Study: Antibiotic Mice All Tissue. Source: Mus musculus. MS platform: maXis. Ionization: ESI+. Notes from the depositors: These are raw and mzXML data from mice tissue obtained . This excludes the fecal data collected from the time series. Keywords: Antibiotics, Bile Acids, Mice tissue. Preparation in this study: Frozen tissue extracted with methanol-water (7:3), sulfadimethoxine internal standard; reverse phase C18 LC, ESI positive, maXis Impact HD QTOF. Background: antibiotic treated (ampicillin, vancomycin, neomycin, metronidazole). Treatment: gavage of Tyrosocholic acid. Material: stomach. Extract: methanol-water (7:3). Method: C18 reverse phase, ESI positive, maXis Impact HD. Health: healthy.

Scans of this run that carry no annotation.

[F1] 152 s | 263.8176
83.0601  4.74,
84.0611  5.20,
86.0964  8.62,
93.0467  7.99,
95.0590  8.93,
110.0716  100.00,
111.0739  8.75,
120.0818  7.57,
138.0627  5.06,
141.1061  9.59,
156.0772  30.49,
166.0588  9.28,
186.1238  17.16,
207.0876  12.10,
234.1233  6.80,
236.1281  5.16,
251.1555  5.41,
252.1120  18.55

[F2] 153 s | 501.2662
84.0438  5.61,
86.0975  5.72,
129.1011  8.64,
136.0623  11.37,
139.0836  8.31,
141.0962  7.98,
157.0948  16.43,
169.0965  9.40,
183.1110  11.91,
185.0919  12.39,
187.1067  100.00,
188.1106  18.98,
200.1454  5.72,
211.1064  16.08,
216.1015  12.43,
228.1334  22.27,
252.1326  6.92,
274.1323  11.63

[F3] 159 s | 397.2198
84.0782  13.66,
86.0938  6.58,
110.0713  18.90,
120.0826  8.01,
129.1009  33.79,
130.0851  11.33,
145.0617  10.34,
156.0752  16.43,
159.0749  11.18,
180.1106  10.64,
185.1649  34.69,
186.1657  6.68,
187.1071  100.00,
200.1314  8.41,
201.1200  6.98,
202.0821  8.17,
226.1215  8.01,
244.1259  8.12

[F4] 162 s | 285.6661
84.0461  12.13,
84.0820  8.51,
110.0708  12.63,
112.0869  8.34,
127.0891  12.38,
129.1036  8.84,
130.0525  11.88,
136.0400  13.65,
136.0798  11.54,
169.1322  100.00,
170.1379  11.04,
182.1187  8.68,
185.1641  7.42,
187.1141  7.92,
195.0769  10.87,
197.1275  45.48,
214.1549  9.77,
222.0892  10.61

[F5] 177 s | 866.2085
86.0959  7.11,
87.1016  1.48,
132.0823  1.32,
147.0755  1.17,
174.0930  1.46,
199.1840  1.64,
218.0783  1.14,
227.1792  1.24,
245.1859  100.00,
246.1886  14.44,
247.1646  1.26,
296.1059  1.17,
297.1567  1.16,
391.1997  1.19,
465.2076  1.51,
473.2313  1.55,
622.0320  17.22,
623.0363  1.88

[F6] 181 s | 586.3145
110.0726  12.36,
147.0756  16.20,
155.0754  12.24,
183.1115  11.68,
183.1496  77.64,
184.1519  13.84,
187.1089  15.76,
187.1439  11.99,
211.1438  100.00,
212.1447  22.44,
226.1158  18.97,
227.0693  14.89,
229.1537  18.48,
242.1500  19.23,
244.0954  34.11,
244.1262  15.52,
261.1210  35.84,
584.3398  19.71

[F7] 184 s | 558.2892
101.0705  11.72,
136.0781  22.09,
147.0749  10.61,
169.0973  15.60,
173.0900  14.01,
183.1485  27.64,
187.1062  16.87,
197.1293  22.25,
211.1419  26.29,
214.1235  12.90,
215.1389  100.00,
216.1407  19.08,
226.1168  33.33,
229.1517  20.03,
230.1126  17.65,
258.1219  12.51,
358.1881  14.49,
444.2483  10.93

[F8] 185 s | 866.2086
86.0911  6.86,
132.1023  2.98,
146.0716  2.94,
168.0632  6.79,
199.1778  5.20,
204.0833  14.82,
214.1252  3.62,
227.1743  4.37,
243.1684  3.66,
245.1857  100.00,
246.1875  19.60,
247.1892  5.54,
256.1272  3.02,
385.2363  2.98,
474.2177  3.39,
622.0314  51.32,
623.0319  11.35,
640.3432  3.05

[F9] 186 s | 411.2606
86.0980  11.99,
110.0723  8.28,
120.0777  11.07,
129.1020  19.02,
136.0768  14.25,
141.0953  8.42,
144.0643  9.28,
155.0813  15.25,
156.0764  14.90,
169.0985  11.93,
169.1346  91.50,
170.1341  18.03,
185.0897  11.73,
190.0999  9.54,
197.1279  100.00,
198.0973  8.75,
201.1242  9.41,
209.0936  9.48

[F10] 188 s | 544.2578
129.0997  30.66,
136.0753  100.00,
147.0769  23.86,
156.0781  51.37,
157.0992  13.55,
189.0876  15.11,
201.1228  15.89,
215.1407  17.46,
233.0912  13.94,
243.1102  12.94,
244.1253  19.19,
245.0770  18.91,
251.1005  33.35,
252.1081  14.39,
255.1449  29.96,
279.0982  47.24,
327.2061  13.05,
408.1408  16.35

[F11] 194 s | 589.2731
86.0941  11.54,
110.0719  8.83,
157.0992  9.11,
157.1324  39.16,
181.0952  8.83,
185.1294  44.63,
185.1624  23.58,
186.1252  11.82,
200.1359  9.57,
201.1226  14.65,
211.1440  17.13,
213.1236  100.00,
214.1266  21.91,
243.1311  12.40,
263.1385  32.81,
272.1664  8.71,
284.1948  12.29,
330.1674  9.52

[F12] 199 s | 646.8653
86.0976  10.03,
105.0687  4.09,
129.1052  4.64,
147.0772  5.49,
187.1096  7.89,
203.1011  5.71,
216.0998  3.98,
221.0763  3.91,
227.1075  6.23,
243.1450  4.20,
244.1290  100.00,
245.1289  13.38,
246.1210  5.38,
247.1129  5.01,
257.1296  4.24,
644.0151  11.50,
645.0178  3.83,
645.3524  4.72

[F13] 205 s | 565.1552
110.0720  24.93,
129.1000  32.84,
295.0570  26.34,
307.0602  19.40,
325.0700  48.22,
337.0710  42.85,
349.0684  56.84,
355.0799  22.29,
361.0657  19.75,
379.0802  100.00,
391.0823  89.31,
409.0911  77.49,
427.1024  40.11,
433.0922  21.78,
445.0960  21.68,
463.0989  20.36,
481.1097  21.18,
511.1182  28.22

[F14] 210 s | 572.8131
102.0534  22.83,
129.1022  52.98,
147.1099  19.09,
201.0846  23.40,
201.1219  24.61,
213.1192  17.63,
216.1329  25.10,
227.1732  19.25,
229.1565  29.17,
240.0987  79.59,
240.1344  16.65,
242.1514  19.09,
243.1389  16.09,
244.1368  28.20,
258.1086  100.00,
329.1809  22.83,
357.1761  49.88,
428.2175  19.34

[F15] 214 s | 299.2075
86.0939  7.76,
110.0737  6.29,
156.1050  6.51,
157.1091  9.95,
169.0994  11.71,
185.1023  38.79,
186.1112  10.39,
194.1178  5.78,
196.1144  7.90,
201.1287  5.93,
211.1508  17.05,
224.0897  6.15,
228.1789  6.00,
229.1423  6.15,
253.1669  100.00,
254.1673  18.15,
270.1950  51.81,
271.1957  10.25

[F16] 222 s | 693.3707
102.0561  8.55,
136.0750  9.30,
159.0807  5.67,
197.1216  10.02,
211.1477  7.80,
226.1217  7.45,
243.1363  5.67,
244.1295  7.84,
247.1104  100.00,
248.1120  18.65,
272.1659  24.68,
273.1636  5.94,
279.1379  8.82,
301.1539  6.91,
442.2187  5.89,
454.2810  6.29,
656.2979  5.45,
691.3646  6.51

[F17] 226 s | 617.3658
120.0787  5.82,
129.0994  7.01,
147.0756  7.90,
186.0879  5.69,
187.1072  4.48,
198.1264  4.12,
199.1089  4.70,
201.1253  5.62,
229.1171  4.97,
229.1539  8.68,
244.1286  100.00,
245.1336  11.00,
261.1592  13.13,
263.1444  4.65,
302.1506  11.98,
332.1612  5.67,
357.2137  11.36,
358.2282  4.73

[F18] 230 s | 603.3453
133.0604  12.15,
159.0979  7.97,
169.1345  9.34,
173.1280  10.77,
183.1475  8.52,
217.1282  11.32,
227.1745  13.53,
229.1581  10.66,
243.1437  8.25,
245.1267  38.87,
246.1373  7.15,
263.1368  7.86,
280.1296  7.26,
302.1483  8.19,
360.1941  18.25,
361.1897  8.08,
377.1823  100.00,
378.1828  32.28

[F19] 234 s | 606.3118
110.0684  12.40,
136.0743  22.44,
147.0730  15.16,
171.1506  13.43,
185.1616  25.27,
199.1461  21.09,
201.1230  21.57,
211.1438  13.04,
213.1569  13.27,
217.1344  25.51,
226.1194  15.32,
244.1299  12.56,
245.1266  35.23,
377.1815  100.00,
378.1888  22.60,
490.2740  42.33,
603.3539  24.10,
604.3392  12.63

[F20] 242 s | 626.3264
86.0963  6.37,
110.0678  7.45,
129.1030  13.38,
147.0794  4.49,
186.1174  7.85,
187.1510  4.39,
201.1167  5.63,
213.1539  4.84,
227.1549  5.63,
229.1586  13.33,
233.1171  4.34,
399.2614  4.59,
443.7429  4.44,
529.2836  11.80,
541.0150  5.18,
622.0284  8.19,
623.0295  100.00,
624.0324  29.03

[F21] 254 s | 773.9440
126.0210  3.33,
337.2502  1.99,
355.2608  2.24,
462.2659  18.75,
463.2677  5.76,
464.2720  1.55,
480.2757  100.00,
481.2790  31.54,
482.2783  8.83,
483.2786  1.45,
498.2856  22.00,
499.2900  6.86,
500.2921  1.84,
516.2980  8.97,
517.3004  2.68

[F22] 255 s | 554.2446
86.0945  11.48,
126.0241  9.15,
175.1077  11.75,
177.1256  9.51,
209.1352  9.95,
211.1008  8.52,
225.1687  7.80,
229.1608  7.89,
337.2483  13.64,
338.2588  9.59,
357.2034  8.43,
404.1982  8.34,
462.2628  14.98,
480.2760  13.99,
518.2309  18.75,
536.2358  35.60,
537.2360  15.06,
554.2418  100.00

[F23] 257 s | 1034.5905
126.0218  2.85,
337.2508  2.05,
355.2630  1.91,
450.2656  1.20,
462.2661  19.25,
463.2701  7.00,
464.2683  2.26,
480.2762  100.00,
481.2789  32.54,
482.2774  9.30,
483.2783  2.25,
498.2870  24.93,
499.2898  7.93,
500.2865  2.84,
516.2977  8.43,
517.3005  2.31,
1031.5852  7.37,
1032.5896  5.76

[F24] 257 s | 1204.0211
342.2414  4.88,
463.2690  4.43,
480.2812  39.94,
481.2776  7.92,
482.2733  4.82,
482.3107  4.71,
498.2859  12.79,
516.3037  19.84,
517.2946  6.20,
1030.7252  4.99,
1031.4668  4.43,
1031.5927  100.00,
1032.5955  60.35,
1033.5956  36.89,
1034.5848  16.46,
1035.5869  6.37,
1053.5106  4.54,
1100.0251  4.32

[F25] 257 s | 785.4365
126.0204  7.11,
337.2517  8.12,
355.2621  5.62,
462.2654  26.44,
463.2662  5.95,
480.2763  100.00,
481.2783  57.96,
482.2715  12.27,
483.2701  4.91,
498.2893  27.51,
499.2886  10.17,
500.2939  4.71,
516.2997  16.32,
520.2705  6.43,
533.3260  6.18,
538.2785  81.88,
539.2818  23.23,
540.2747  6.60

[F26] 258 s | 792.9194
126.0205  14.76,
184.0992  3.45,
229.1487  3.63,
337.2517  4.01,
355.2666  6.44,
462.2646  29.10,
463.2730  4.35,
464.2707  3.63,
480.2765  100.00,
481.2802  38.75,
482.2835  7.46,
498.2919  14.16,
499.2977  9.86,
500.2072  4.74,
516.2944  3.75,
538.2778  16.52,
539.2900  4.95,
540.2777  3.71

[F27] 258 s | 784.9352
126.0229  4.29,
337.2571  8.67,
462.2685  27.78,
463.2737  6.77,
464.2576  6.26,
480.2772  100.00,
481.2798  38.16,
482.2797  12.17,
498.2871  22.56,
499.2897  9.23,
500.2933  6.18,
516.2994  16.63,
517.3063  5.32,
520.2612  3.32,
538.2078  7.48,
538.2790  64.06,
539.2872  22.24,
540.2708  4.61

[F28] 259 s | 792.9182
126.0214  7.57,
244.1251  3.99,
300.1202  3.65,
337.2661  4.60,
356.2805  3.20,
450.2634  4.79,
462.2681  23.78,
463.2729  3.92,
480.2760  100.00,
481.2787  26.86,
482.2737  8.22,
483.2966  4.64,
498.2773  10.53,
499.2926  4.57,
533.3094  3.80,
538.2780  32.15,
539.2958  4.68,
792.9091  3.96

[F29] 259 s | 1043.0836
462.2686  13.11,
480.1920  6.26,
480.2771  100.00,
481.2669  22.91,
482.2835  7.76,
498.2919  20.04,
499.2822  12.66,
516.3052  28.56,
517.3002  15.75,
518.2887  10.40,
532.2815  10.63,
538.2779  50.59,
539.2780  31.49,
1031.5026  9.72,
1031.5870  54.93,
1032.6001  47.56,
1033.5881  26.61,
1034.5818  7.39

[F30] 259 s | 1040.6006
244.1249  7.47,
462.2650  13.78,
480.2785  100.00,
481.2792  16.60,
482.2831  16.47,
483.2739  10.52,
498.2841  25.32,
499.2980  8.92,
516.2909  26.03,
523.2944  7.10,
532.2877  7.47,
533.3309  8.63,
538.2822  58.54,
539.2764  10.95,
540.2782  8.48,
1031.5964  64.60,
1032.5939  31.69,
1033.5811  9.72

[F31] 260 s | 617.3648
110.0669  30.59,
159.0857  28.32,
177.0575  31.52,
197.1250  56.40,
211.1446  34.47,
214.1523  71.00,
224.1399  31.74,
226.1179  43.85,
242.1519  33.57,
243.1116  29.00,
263.1369  100.00,
265.1499  38.57,
354.1766  95.90,
355.2381  36.08,
455.9923  29.00,
501.2456  36.52,
540.0142  65.09,
614.3522  41.33

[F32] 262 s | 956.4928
138.0535  2.51,
159.0907  1.90,
177.0549  21.95,
186.0748  1.95,
190.0516  1.84,
195.1161  1.77,
199.1775  1.75,
204.0884  2.53,
244.1266  1.88,
265.1533  35.84,
266.1602  6.54,
291.1290  5.62,
323.1669  2.69,
441.1378  3.61,
441.2001  100.00,
442.2059  29.57,
443.2005  7.34,
462.2663  2.73

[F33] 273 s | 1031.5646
462.2676  30.08,
463.2700  7.83,
478.2684  5.42,
480.2784  54.98,
481.2783  19.90,
482.2732  3.98,
496.2724  6.48,
498.2867  86.47,
499.2897  23.89,
500.2901  10.06,
501.2935  4.28,
514.2847  10.39,
516.2996  100.00,
517.3055  24.43,
518.3055  11.43,
533.3218  6.10,
538.2731  4.39,
1029.5759  15.08

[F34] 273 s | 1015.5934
337.2510  10.58,
338.2509  2.41,
462.2672  100.00,
463.2721  31.91,
464.2744  16.70,
465.2801  5.18,
478.2557  2.64,
480.2774  85.64,
481.2801  20.84,
482.2793  10.39,
498.2887  76.12,
499.2924  21.02,
500.2870  5.90,
501.2979  2.09,
516.2969  29.30,
517.3058  8.97,
518.2949  3.67,
1015.5875  4.51

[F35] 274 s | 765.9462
337.2513  9.95,
338.2519  3.49,
462.2665  100.00,
463.2692  31.03,
464.2728  15.06,
465.2775  6.41,
480.2768  68.02,
481.2825  20.68,
482.2798  7.24,
483.2839  2.11,
498.2190  4.57,
498.2878  60.25,
499.2919  17.21,
500.2903  8.07,
501.2880  2.30,
516.2977  40.11,
517.3028  10.49,
518.3055  2.96

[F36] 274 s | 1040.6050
462.2663  40.70,
480.2771  58.15,
481.2791  17.25,
498.2848  80.86,
499.2985  22.13,
516.2998  99.02,
517.3026  37.35,
518.3107  12.77,
533.3276  25.66,
534.3220  12.83,
538.2872  36.45,
539.2890  11.93,
1015.5901  15.52,
1031.5908  100.00,
1032.5883  86.04,
1033.5940  42.19,
1034.5988  13.78,
1037.5737  10.62

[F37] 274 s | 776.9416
337.2515  10.91,
338.2544  3.11,
462.2665  100.00,
463.2700  38.75,
464.2697  12.57,
465.2716  1.82,
480.2765  70.17,
481.2811  27.81,
482.2774  8.22,
498.2874  64.36,
499.2897  25.44,
500.2906  7.30,
501.2875  1.93,
516.2990  34.84,
517.3003  14.88,
518.3054  5.29,
538.2822  4.43,
539.2878  1.86

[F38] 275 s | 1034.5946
337.2536  6.21,
462.2682  100.00,
463.2720  31.47,
464.2699  9.65,
480.2788  89.21,
481.2819  29.20,
482.2804  9.36,
498.2895  95.75,
499.2925  31.71,
500.2913  9.96,
516.3002  51.66,
517.3035  17.30,
518.3010  5.39,
1013.5807  4.06,
1014.5883  2.22,
1031.5923  34.33,
1032.5975  22.89,
1034.5963  4.11

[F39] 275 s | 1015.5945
337.2506  11.64,
338.2535  2.79,
462.2656  100.00,
463.1974  2.64,
463.2683  23.43,
464.2769  13.17,
465.2745  4.40,
480.2764  82.42,
481.2797  18.97,
483.2841  2.67,
498.2870  57.08,
499.2367  2.40,
499.2911  26.34,
500.2978  5.81,
516.2980  37.79,
517.2985  15.48,
518.2888  3.75,
1015.5891  2.58

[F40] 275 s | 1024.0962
384.1553  7.16,
462.2643  66.50,
463.2728  16.53,
464.2684  8.58,
480.2192  7.78,
480.2784  39.70,
481.2760  9.38,
498.2888  100.00,
499.2910  29.71,
500.2874  14.50,
516.2355  10.35,
516.2997  94.87,
517.2936  26.51,
518.2877  11.14,
538.2828  7.43,
1015.5789  23.25,
1016.5886  25.29,
1017.5707  13.96

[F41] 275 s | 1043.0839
337.2538  7.56,
462.2657  27.34,
480.2781  37.30,
481.2834  15.14,
498.2886  53.08,
499.2867  15.88,
516.2956  57.28,
517.3050  19.25,
533.3268  26.27,
534.3422  7.98,
535.3181  6.81,
538.2773  26.64,
1031.4757  7.23,
1031.5902  100.00,
1032.5961  60.16,
1033.5924  35.35,
1034.5725  11.38,
1035.5957  6.60

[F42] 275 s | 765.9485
319.2515  5.59,
337.2498  10.30,
338.2549  5.55,
352.1442  3.12,
462.2655  100.00,
463.2686  28.22,
464.2755  10.78,
465.2731  5.02,
480.2808  61.96,
481.2790  28.44,
482.2827  10.61,
498.2894  51.56,
499.2968  21.48,
500.2928  6.29,
516.2985  48.68,
517.2644  3.74,
517.3060  8.01,
518.3109  5.90

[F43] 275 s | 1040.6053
462.2657  18.93,
463.2739  8.94,
480.2795  15.34,
481.2682  5.90,
498.2899  30.30,
499.2937  10.12,
500.2950  7.60,
516.3012  43.60,
517.3026  12.79,
518.2888  5.87,
533.3243  20.94,
534.3203  5.35,
538.2791  11.09,
539.2761  6.26,
1031.5919  100.00,
1032.5867  62.40,
1033.5878  25.71,
1034.5972  11.61

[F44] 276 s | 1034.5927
337.2526  6.77,
462.2672  100.00,
463.2709  33.47,
464.2688  9.64,
480.2779  86.72,
481.2809  28.15,
482.2797  7.99,
483.2820  2.14,
498.2880  89.70,
499.2921  29.81,
500.2911  9.28,
516.2994  44.95,
517.3011  15.09,
518.3007  4.97,
1013.5832  2.23,
1031.5896  24.55,
1032.5933  15.47,
1034.5933  2.88

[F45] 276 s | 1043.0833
462.2705  25.98,
463.2681  11.98,
480.2814  18.14,
481.2909  6.96,
498.2882  44.41,
499.2927  17.21,
500.2935  5.52,
516.2986  62.79,
517.2955  11.40,
533.3254  20.57,
534.3355  7.14,
538.2807  25.90,
539.2826  5.55,
540.2964  5.81,
1031.5902  100.00,
1032.5948  77.98,
1033.5867  26.34,
1034.6096  8.84

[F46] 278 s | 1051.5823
462.2657  57.18,
463.2648  16.21,
480.2752  42.70,
481.2787  10.44,
482.2658  7.84,
498.2857  88.09,
499.2951  27.69,
516.3020  84.62,
517.3042  52.49,
533.3217  81.88,
534.3224  15.99,
535.3282  9.14,
538.2798  58.45,
539.2853  21.00,
1031.5901  100.00,
1032.5916  68.85,
1033.5853  26.34,
1034.5908  12.40

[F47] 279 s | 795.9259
337.2565  24.43,
338.2595  9.77,
425.3101  8.19,
462.2657  100.00,
463.2714  44.90,
464.2683  9.91,
480.2222  10.42,
480.2795  76.71,
481.2735  25.29,
498.2867  50.20,
499.2952  19.69,
516.2993  41.46,
518.2880  8.19,
533.3260  11.93,
538.2808  51.71,
539.2934  15.66,
541.2852  9.05,
560.2563  7.76

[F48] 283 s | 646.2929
153.0972  6.62,
162.0212  5.95,
181.0907  6.20,
183.1440  6.28,
184.0630  6.70,
185.0413  6.20,
185.1313  5.95,
226.1185  7.37,
235.1135  10.39,
244.0720  6.20,
245.1846  9.80,
471.2862  6.11,
486.2526  5.86,
488.2762  5.78,
498.2431  7.04,
554.2458  100.00,
555.2498  14.99,
573.2679  5.86

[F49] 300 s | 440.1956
117.0311  10.13,
129.1012  5.02,
144.0469  5.63,
145.0296  35.21,
146.0276  5.11,
149.0603  5.02,
150.0612  5.11,
161.0578  5.28,
177.0523  100.00,
178.0610  22.97,
201.0529  6.78,
215.1457  5.63,
258.9812  5.63,
303.2149  6.25,
325.1078  7.13,
351.0863  6.69,
357.2049  5.11,
367.0139  5.46

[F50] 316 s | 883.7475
187.1092  100.00,
188.1139  20.00,
200.1284  6.54,
240.1337  5.67,
261.0902  5.67,
263.1353  5.77,
286.1785  12.12,
293.1936  5.87,
314.2029  7.50,
345.0879  6.25,
455.2078  5.77,
482.3228  6.06,
544.2597  7.12,
557.1606  9.23,
605.2526  5.67,
609.3939  5.87,
622.0366  5.58,
819.2120  5.67

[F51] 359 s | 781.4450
95.0435  1.78,
129.1008  3.88,
136.0730  2.83,
147.0501  2.08,
166.0934  1.49,
185.1522  1.47,
187.1426  2.13,
211.1312  1.58,
243.1407  2.00,
337.2432  1.56,
338.2025  1.71,
365.2240  2.55,
367.2474  17.61,
404.1494  1.56,
437.1920  100.00,
438.1960  29.49,
439.2012  5.59,
775.9267  1.56

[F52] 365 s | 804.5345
104.1078  28.27,
105.1102  3.27,
136.0776  2.51,
152.0701  4.04,
188.0914  3.00,
294.0589  2.70,
337.2711  4.63,
431.2169  28.17,
432.2167  5.87,
433.2200  3.29,
437.1840  2.66,
468.3135  2.47,
490.2902  100.00,
491.2934  28.20,
492.3024  3.44,
538.2963  3.21,
556.2994  5.83,
557.3050  6.02

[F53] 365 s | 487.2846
52.9795  2.28,
104.1072  54.00,
146.9820  24.60,
174.0589  2.28,
184.0748  3.87,
208.9944  2.63,
285.2484  12.90,
313.2705  2.91,
345.1121  2.35,
351.0352  2.38,
387.1784  2.77,
392.1896  2.28,
409.1650  2.91,
431.1637  5.29,
431.2171  100.00,
432.2186  6.36,
450.2287  2.95,
480.6593  2.59

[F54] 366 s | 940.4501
140.0668  7.93,
152.0685  27.22,
188.0901  7.42,
313.2730  25.46,
314.2749  8.92,
514.2980  11.10,
532.3032  100.00,
533.3138  23.58,
562.3198  20.01,
563.3226  7.00,
580.3239  35.86,
581.3242  17.93,
616.3569  6.48,
778.4016  7.21,
904.4053  5.65,
905.4376  6.59,
922.4501  10.68,
940.4481  16.48

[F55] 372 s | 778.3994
140.0693  10.93,
152.0698  48.19,
170.0818  11.09,
188.0923  12.15,
220.0378  18.62,
294.0754  7.08,
313.2725  100.00,
314.2779  18.95,
350.1460  8.48,
454.2958  9.11,
514.2899  20.48,
532.3021  92.14,
533.3063  25.71,
534.3120  8.10,
562.3160  15.37,
580.3245  21.47,
581.3248  6.74,
742.3784  6.73

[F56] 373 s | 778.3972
140.0692  10.12,
152.0705  39.06,
188.0924  9.14,
220.0352  13.04,
294.0710  5.52,
313.2728  100.00,
314.2770  21.06,
350.1415  6.17,
514.2930  19.60,
515.2991  6.45,
532.3034  93.70,
533.3070  32.64,
562.3133  16.33,
563.3088  4.73,
580.3248  15.16,
581.3242  4.82,
742.3753  7.35,
778.3901  6.22

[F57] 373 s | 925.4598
152.0688  13.71,
153.0708  4.15,
170.0816  5.88,
220.0394  4.15,
294.0730  7.09,
438.3000  11.45,
476.3105  3.68,
516.3100  100.00,
517.3123  20.92,
518.3119  4.81,
546.3199  21.03,
547.3264  6.04,
564.3275  14.44,
565.3413  3.52,
582.3456  4.61,
600.3517  3.46,
726.3863  3.49,
922.0057  4.34

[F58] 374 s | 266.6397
86.0956  17.88,
104.1049  70.51,
112.9883  53.08,
130.9975  36.04,
136.9304  26.83,
149.0113  22.62,
154.9409  16.94,
162.9418  11.61,
166.0615  10.66,
172.9504  13.50,
180.9547  26.49,
184.0730  100.00,
190.9625  26.56,
192.9612  14.10,
198.9679  41.28,
210.9631  12.55,
216.9724  24.41,
228.9758  27.08

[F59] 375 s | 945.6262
104.1057  20.52,
105.1104  1.82,
184.0732  14.20,
185.0764  1.95,
258.1106  1.46,
452.3122  96.48,
453.3162  26.03,
454.3280  7.21,
455.3246  2.14,
466.3228  1.62,
476.3100  3.55,
494.3230  100.00,
495.3261  30.35,
496.3309  4.45,
508.3518  1.49,
516.2986  4.06,
555.4143  2.69,
945.6345  13.02

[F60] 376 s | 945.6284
104.1066  24.29,
120.0790  9.05,
147.0674  9.13,
152.0757  6.74,
173.0899  5.85,
184.0721  32.62,
244.0836  9.13,
337.2703  6.20,
452.3131  88.28,
453.3164  25.88,
454.3145  9.22,
476.3201  6.82,
480.3420  6.03,
494.3207  100.00,
495.3366  28.20,
496.3302  9.31,
516.3088  35.11,
568.3075  5.76

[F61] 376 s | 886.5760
86.0942  2.19,
102.0539  1.31,
104.1068  38.60,
120.0801  2.83,
136.0800  1.67,
146.9823  1.84,
184.0747  1.76,
337.2712  1.55,
457.2325  32.28,
458.2328  5.59,
459.2318  1.40,
481.2253  1.35,
494.3257  2.95,
495.3289  1.41,
516.3060  100.00,
517.2577  1.83,
517.3089  30.22,
518.3152  5.88

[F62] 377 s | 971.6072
104.1038  14.31,
123.1034  1.76,
134.1017  2.10,
184.0768  16.20,
274.0827  1.98,
337.2521  1.93,
337.2743  3.34,
340.2939  1.79,
393.1779  1.76,
476.2988  2.55,
494.2039  2.32,
494.3237  100.00,
495.3259  19.49,
496.2569  1.93,
496.3248  2.66,
497.3141  1.79,
516.3015  3.34,
556.3080  1.87

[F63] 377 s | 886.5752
104.1067  23.11,
105.1131  4.18,
172.0550  3.20,
186.0880  2.33,
195.0018  2.76,
213.0748  2.44,
278.1080  3.27,
335.0736  2.40,
337.2755  3.71,
457.2305  20.47,
458.2378  7.89,
516.2291  6.51,
516.3045  100.00,
517.3101  27.29,
518.3090  6.51,
541.2788  2.40,
701.3557  2.64,
838.4458  2.48

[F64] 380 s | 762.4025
122.0593  8.80,
134.0590  5.13,
140.0696  7.26,
152.0702  31.42,
188.0915  9.80,
220.0356  11.81,
276.0620  13.06,
294.0749  5.96,
391.2440  14.32,
393.2596  26.07,
394.2606  6.50,
438.2949  12.01,
516.3082  100.00,
517.3113  28.25,
518.3120  4.67,
546.3174  13.60,
564.3290  14.76,
726.3772  4.81

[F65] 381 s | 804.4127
122.0583  7.68,
140.0697  16.47,
152.0703  28.30,
184.0730  28.47,
188.0935  10.22,
220.0363  17.18,
339.2887  100.00,
340.2936  26.22,
350.1447  10.37,
480.3092  9.45,
483.2537  12.77,
540.3063  17.79,
542.3213  16.21,
558.3218  94.87,
559.3199  37.28,
588.3315  18.04,
606.3416  18.53,
768.3966  10.83

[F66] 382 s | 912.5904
146.9815  5.30,
184.0751  7.47,
271.1865  1.62,
337.2699  3.86,
338.2754  2.28,
436.2797  1.98,
460.2795  5.00,
478.2924  5.61,
483.1905  1.79,
483.2448  22.20,
484.2381  5.21,
485.2499  2.42,
520.3331  2.97,
542.3221  100.00,
543.3244  31.76,
544.2532  1.60,
544.3210  5.08,
566.3418  1.81

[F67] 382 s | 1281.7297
184.0730  23.41,
386.1866  2.47,
478.2898  4.93,
482.3282  7.23,
483.3198  3.38,
504.3066  2.39,
520.3380  100.00,
521.3417  27.39,
522.3431  6.82,
542.3254  7.42,
544.3401  5.44,
558.3193  5.58,
559.3207  2.53,
786.4039  3.83,
804.4107  28.08,
805.4114  10.96,
806.4072  4.20,
1039.6786  4.00

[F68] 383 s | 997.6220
104.1055  1.47,
184.0728  73.39,
185.0760  5.28,
337.2747  1.05,
478.2957  2.38,
480.3438  2.34,
482.3239  7.17,
483.3366  1.33,
500.2729  1.28,
502.3289  2.36,
520.3395  100.00,
521.3440  25.22,
522.3426  4.57

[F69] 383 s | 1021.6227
104.1056  2.71,
184.0731  88.77,
185.0761  4.93,
478.2912  1.18,
480.3455  1.59,
482.3254  7.12,
483.2457  1.07,
483.3222  1.35,
520.3411  14.17,
521.3401  5.24,
526.3273  1.76,
542.3230  6.85,
543.3254  2.76,
544.3399  100.00,
545.3441  24.62,
546.3423  5.53,
547.3490  1.06,
566.3309  1.25

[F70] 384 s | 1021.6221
148.0776  3.36,
184.0727  100.00,
185.0783  8.61,
211.1446  4.16,
313.2674  3.49,
478.3293  8.15,
482.3250  3.91,
494.3211  4.53,
500.2663  4.53,
518.3251  3.45,
520.3456  19.82,
521.3496  12.89,
526.2805  3.19,
542.3246  5.88,
544.3366  49.90,
545.3160  6.72,
545.3443  9.16,
655.2363  3.45

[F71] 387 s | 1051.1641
104.1024  3.64,
337.2690  2.60,
478.2893  3.12,
479.3008  2.24,
520.3399  100.00,
521.3416  32.74,
522.3428  5.57,
523.3368  1.83,
542.2106  2.08,
542.3199  35.62,
543.3152  4.89,
544.3286  4.62,
623.4321  3.15,
1039.4683  1.81,
1039.6687  41.38,
1040.6699  15.09,
1041.6801  11.43,
1042.6755  2.04

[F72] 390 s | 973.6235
104.1072  10.37,
120.0608  1.50,
146.1138  1.61,
159.0918  1.35,
184.0732  13.70,
227.1046  1.46,
239.1044  1.63,
268.0621  1.41,
314.2716  1.63,
338.2569  1.46,
339.2885  1.83,
359.1764  1.37,
454.2964  2.05,
502.3365  2.49,
520.3406  100.00,
521.3428  27.54,
522.3652  2.82,
542.3162  7.28

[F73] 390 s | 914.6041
103.9831  2.17,
104.1085  28.03,
109.0962  2.62,
157.0572  2.32,
184.0743  2.85,
306.2424  2.21,
312.2688  2.36,
483.2438  20.76,
484.2505  6.93,
542.2108  4.20,
542.2505  4.39,
542.3211  100.00,
543.2695  5.85,
543.3221  33.11,
544.3243  6.45,
545.3489  3.97,
612.2557  2.66

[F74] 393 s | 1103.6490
184.0722  10.11,
206.1014  8.87,
466.2784  8.64,
466.3271  28.61,
467.3370  6.68,
496.3488  6.98,
508.3427  22.53,
516.2992  9.64,
518.3227  7.39,
520.3418  17.80,
558.3089  13.66,
564.3213  10.53,
600.3441  16.74,
606.3134  12.12,
624.3470  17.74,
642.3574  100.00,
643.3657  16.20,
644.3708  7.98
